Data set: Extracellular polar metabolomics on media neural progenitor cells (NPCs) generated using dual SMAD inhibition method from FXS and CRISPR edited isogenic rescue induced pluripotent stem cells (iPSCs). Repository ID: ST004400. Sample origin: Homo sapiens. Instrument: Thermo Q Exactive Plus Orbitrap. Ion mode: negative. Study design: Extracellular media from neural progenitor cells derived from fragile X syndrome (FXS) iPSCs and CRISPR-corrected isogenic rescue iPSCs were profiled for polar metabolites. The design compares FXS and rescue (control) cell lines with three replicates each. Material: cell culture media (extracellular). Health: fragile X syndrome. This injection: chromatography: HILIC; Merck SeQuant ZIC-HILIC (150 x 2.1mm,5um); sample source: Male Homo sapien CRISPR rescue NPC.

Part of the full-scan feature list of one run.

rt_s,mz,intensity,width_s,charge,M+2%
6,94.979,8.9e6,16,-,-
18,134.046,7.7e6,100,-,-
19,125.023,1.2e6,9,-,-
21,116.927,2.3e6,6,-,-
25,131.035,1.5e6,7,1,-
27,94.979,8.5e6,6,-,-
27,83.024,4.9e6,9,1,-
35,116.927,2.4e6,38,-,-
45,94.979,8.5e6,10,-,-
47,106.040,1.2e7,7,-,-
47,132.056,2.9e6,19,-,-
48,109.039,3.0e6,25,-,-
57,94.979,8.6e6,14,-,-
63,83.024,4.3e6,26,-,-
63,109.039,2.7e6,69,-,-
63,131.035,1.1e6,17,1,-
64,116.927,2.2e6,7,-,-
71,106.040,8.9e6,7,-,-
76,94.979,8.3e6,9,-,-
79,89.023,1.8e6,107,-,-
80,106.040,1.2e7,14,-,-
83,94.979,8.4e6,6,-,-
84,125.023,1.6e6,107,-,-
97,94.979,8.7e6,13,-,-
97,154.946,1.7e6,19,-,-
105,94.979,8.2e6,10,-,-
106,106.040,1.3e7,7,-,-
107,83.024,3.6e6,20,-,-
107,132.056,3.2e6,91,-,-
107,91.029,1.7e6,71,1,-
107,118.040,1.3e6,30,1,-
107,131.035,1.2e6,7,1,-
107,133.051,1.0e6,49,-,-
107,105.045,1.0e6,66,1,-
107,136.050,8.9e5,76,1,-
109,82.028,1.3e6,30,-,-
110,265.148,1.2e6,8,1,4
112,165.040,8.9e5,13,-,-
116,236.096,3.8e6,9,1,5
116,374.245,1.1e6,9,1,3
118,106.040,1.4e7,6,-,-
118,94.979,7.3e6,9,-,-
118,134.046,6.5e6,11,-,-
118,161.045,3.2e6,19,-,-
118,131.035,1.1e6,7,1,-
126,157.122,1.4e6,13,1,-
131,143.107,2.0e7,9,1,-
134,375.181,2.2e6,10,1,4
134,301.145,1.6e6,10,1,2
135,89.023,1.7e6,14,-,-
135,118.040,1.5e6,13,-,-
135,131.034,1.5e6,6,-,-
135,133.051,9.9e5,17,-,-
135,251.092,9.4e5,8,1,-
137,221.104,1.1e6,8,1,-
138,129.091,1.0e6,10,-,-
139,399.109,1.2e6,6,1,4
141,171.102,9.9e5,13,-,-
142,94.979,7.4e6,13,-,-
142,83.024,3.6e6,13,1,-
142,109.039,2.7e6,13,-,-
142,213.963,1.5e6,16,-,-
142,131.034,1.2e6,16,-,-
143,129.055,2.4e7,7,1,-
145,115.075,1.0e6,7,-,-
146,92.927,1.0e6,6,-,-
148,89.023,1.5e6,6,-,-
149,118.903,1.9e8,8,-,-
152,160.896,8.8e7,8,1,99
152,134.046,7.4e6,56,-,-
152,172.957,5.4e6,68,-,-
152,222.897,4.3e6,20,1,96
152,154.946,2.1e6,14,-,-
152,226.891,1.4e6,23,-,-
153,116.906,2.5e8,18,1,1
153,120.900,8.6e7,18,1,11
153,164.890,2.9e7,16,1,10
153,324.798,8.7e6,11,1,-
153,119.906,2.6e6,11,-,-
153,99.007,9.4e5,11,-,-
154,328.792,3.0e6,12,-,-
155,106.040,1.5e7,16,-,-
155,91.029,2.2e6,36,-,-
155,92.927,2.1e6,7,-,-
155,130.040,2.0e6,6,-,-
155,133.051,1.7e6,14,-,-
155,105.045,1.7e6,10,-,-
155,131.034,1.5e6,8,-,-
155,94.924,1.3e6,14,-,-
155,108.901,1.0e6,13,-,-
155,136.050,8.9e5,13,-,-
155,144.056,8.6e5,13,-,-
156,326.795,7.2e6,11,-,-
156,322.801,4.8e6,10,-,-
156,118.906,1.7e6,13,-,-
158,116.909,3.1e6,10,-,-
158,116.911,1.1e6,11,-,-
159,119.906,2.3e6,7,-,-
159,89.023,1.7e6,13,-,-
159,118.899,1.4e6,8,-,-
159,180.033,1.3e6,11,-,-
160,76.969,1.9e6,16,-,-
162,131.035,9.3e5,7,-,-
163,132.056,3.9e6,17,-,-
163,140.950,2.2e6,14,1,67
163,82.028,1.3e6,27,-,-
163,125.023,1.3e6,38,-,-
165,76.969,2.1e6,4,-,-
165,154.946,1.7e6,7,-,-
166,115.039,1.1e6,7,-,-
169,122.897,3.6e6,10,-,-
169,83.024,3.6e6,34,-,-
169,109.039,3.2e6,27,1,2
169,131.034,1.1e6,23,-,-
172,115.039,1.4e6,19,1,-
173,94.979,8.5e6,24,-,-
175,166.053,1.4e6,36,-,-
178,98.948,1.2e6,7,-,-
180,94.979,8.4e6,4,-,-
180,154.946,1.7e6,34,-,-
183,82.945,3.3e6,4,-,-
183,84.942,2.2e6,4,-,-
183,121.051,1.2e6,27,-,-
185,94.979,8.6e6,11,-,-
185,76.969,2.6e6,17,-,-
188,82.945,3.3e7,4,-,-
188,84.942,2.2e7,4,-,-
189,86.939,6.0e6,6,-,-
190,89.023,1.8e6,27,-,-
192,82.945,1.3e8,6,-,-
192,84.942,8.8e7,6,-,-
192,106.040,2.6e7,10,1,-
192,107.035,1.4e7,14,-,-
192,145.051,6.0e6,6,-,-
192,132.055,4.4e6,7,-,-
192,109.039,4.3e6,6,-,-
192,131.035,2.9e6,6,-,-
192,118.903,2.8e6,10,-,-
192,92.024,2.3e6,6,-,-
192,134.035,2.3e6,14,-,-
192,91.029,2.3e6,6,-,-
192,157.051,2.3e6,6,-,-
192,118.040,2.2e6,14,-,-
192,120.055,2.1e6,14,-,-
192,82.028,1.8e6,9,-,-
192,133.051,1.8e6,13,-,-
192,130.040,1.7e6,14,-,-
192,105.045,1.7e6,14,-,-
192,186.078,1.6e6,7,-,-
192,124.050,1.5e6,6,-,-
192,121.040,1.5e6,13,-,-
192,136.050,1.4e6,7,-,-
192,122.035,1.4e6,6,-,-
192,163.062,1.4e6,14,-,-
192,93.008,1.4e6,13,-,-
192,147.066,1.3e6,7,-,-
192,82.040,1.3e6,6,-,-
192,110.035,1.1e6,6,-,-
192,175.062,1.1e6,6,-,-
192,114.018,8.6e5,6,-,-
192,99.019,8.5e5,14,-,-
192,353.049,1.4e7,26,1,5
193,127.938,9.3e6,7,-,-
193,129.935,6.2e6,7,-,-
193,116.927,9.0e5,121,-,-
195,130.929,5.7e7,9,-,-
195,86.939,2.2e7,7,-,-
195,128.926,2.0e6,11,-,-
195,82.948,9.3e5,4,-,-
196,128.938,2.8e6,10,-,-
196,126.919,1.5e6,6,-,-
196,128.916,1.0e6,6,-,-
198,106.040,1.6e7,6,-,-
198,107.035,1.2e7,6,-,-
198,129.935,9.9e6,4,1,-
198,118.040,2.4e6,7,-,-
198,121.051,2.3e6,8,-,-
198,157.051,2.3e6,8,-,-
198,133.051,1.7e6,6,-,-
198,120.055,1.7e6,8,-,-
198,130.040,1.7e6,8,-,-
198,171.067,1.7e6,10,-,-
198,159.067,1.5e6,6,-,-
198,90.008,1.5e6,7,-,-
198,105.044,1.2e6,6,-,-
198,82.942,1.2e6,8,-,-
198,147.067,1.1e6,8,-,-
198,126.948,9.3e5,14,-,-
199,126.980,1.4e6,11,-,-
199,135.011,1.4e6,26,-,-
200,82.945,2.0e8,7,-,-
200,126.928,1.9e6,20,-,-
202,126.930,5.7e6,14,-,-
202,70.945,1.1e6,16,-,-
203,128.926,3.8e6,13,-,-
203,128.922,1.5e6,10,-,-
203,128.885,1.4e6,11,-,-
205,126.935,8.7e8,16,1,68
205,82.945,2.8e8,7,1,-
205,130.929,1.1e8,13,1,-
